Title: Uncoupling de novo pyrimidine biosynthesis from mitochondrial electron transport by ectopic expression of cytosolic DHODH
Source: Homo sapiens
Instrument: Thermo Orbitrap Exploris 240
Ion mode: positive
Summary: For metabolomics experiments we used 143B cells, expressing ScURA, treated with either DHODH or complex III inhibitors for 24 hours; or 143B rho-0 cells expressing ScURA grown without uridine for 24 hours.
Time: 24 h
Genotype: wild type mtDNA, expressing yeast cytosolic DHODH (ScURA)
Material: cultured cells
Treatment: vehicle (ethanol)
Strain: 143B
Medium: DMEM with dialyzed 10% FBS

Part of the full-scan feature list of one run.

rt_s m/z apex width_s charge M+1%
69 784.036 3.0e5 6 - -
69 862.631 2.4e5 14 - -
69 167.034 2.3e5 15 - -
69 752.558 2.2e5 11 - -
69 685.203 2.1e5 13 - -
69 438.379 2.1e5 17 - -
69 495.351 2.0e5 10 - -
69 690.507 2.0e5 14 - -
69 87.399 1.9e5 14 - -
69 383.218 1.9e5 7 - -
69 782.521 1.8e5 6 - -
69 676.454 1.6e5 7 - -
69 714.542 1.4e5 7 - -
69 92.734 1.4e5 6 - -
69 196.651 1.3e5 10 - -
69 90.178 1.2e5 7 - -
69 90.066 1.1e5 8 - -
70 537.166 3.0e5 9 - -
70 771.574 2.9e5 10 - -
70 741.526 2.7e5 11 - -
70 684.203 2.6e5 15 - -
70 791.542 2.4e5 13 - -
70 673.528 2.4e5 17 - -
70 488.358 2.0e5 10 - -
70 776.558 1.9e5 11 - -
70 632.464 1.3e5 6 - -
70 843.594 1.0e5 6 - -
70 881.592 9.7e4 9 - -
71 689.559 4.8e5 12 - -
71 709.515 2.4e5 12 - -
71 800.579 2.0e5 8 - -
71 822.636 2.0e5 15 - -
71 861.620 2.0e5 11 - -
71 226.928 1.9e5 8 - -
71 738.543 1.3e5 7 - -
72 664.527 2.3e5 13 - -
72 90.091 1.5e5 7 - -
72 414.321 1.3e5 11 - -
72 488.325 9.7e4 9 - -
73 805.852 4.5e5 8 - -
73 806.252 4.3e5 5 - -
73 806.052 3.5e5 9 - -
73 394.353 2.4e5 18 - -
73 536.407 1.2e5 10 - -
73 879.682 6.1e5 7 - -
73 408.368 3.1e5 21 - -
73 350.326 2.7e5 21 - -
73 336.311 2.7e5 19 - -
73 380.337 1.9e5 20 - -
73 370.295 1.5e5 13 - -
73 286.136 1.0e5 6 - -
74 879.883 8.5e5 8 - -
74 774.599 5.7e5 13 - -
74 740.559 1.9e5 14 - -
74 458.348 1.6e5 9 - -
74 416.291 1.3e5 12 - -
74 113.107 1.3e5 8 - -
75 393.285 9.9e5 21 1 25
75 879.482 6.2e5 5 1 56
75 733.403 5.3e5 7 - -
75 880.284 5.2e5 8 - -
75 376.259 3.7e5 16 - -
75 400.244 3.3e5 21 - -
75 470.348 2.2e5 16 - -
75 806.453 2.1e5 5 - -
75 570.355 2.0e5 12 - -
75 365.207 1.8e5 17 - -
75 326.305 1.6e5 19 - -
75 400.306 1.4e5 13 - -
76 880.083 7.0e5 7 - -
76 733.237 3.2e5 8 2 60
76 297.242 2.9e5 18 - -
76 356.243 2.4e5 12 - -
76 269.247 2.2e5 21 - -
76 295.227 2.2e5 14 - -
76 270.279 2.1e5 21 - -
76 298.310 1.4e5 12 - -
76 424.363 1.3e5 7 - -
76 163.133 1.1e5 6 - -
77 397.258 1.1e6 20 - -
77 328.212 6.4e5 9 1 22
77 267.172 3.0e5 20 - -
77 359.164 2.9e5 11 - -
77 299.258 2.7e5 16 - -
77 253.216 1.8e5 17 - -
77 356.280 1.6e5 16 - -
77 530.288 1.6e5 24 - -
77 166.107 1.2e5 9 - -
78 395.243 5.0e5 19 - -
78 506.360 2.4e5 23 - -
78 312.189 2.3e5 9 - -
78 369.227 1.9e5 12 - -
78 550.387 1.8e5 20 - -
78 281.247 1.2e5 8 - -
78 302.233 1.1e5 5 - -
78 336.181 1.1e5 6 - -
78 572.335 9.7e4 6 - -
79 524.298 3.4e5 20 - -
79 430.280 2.4e5 21 - -
79 391.342 2.4e5 20 - -
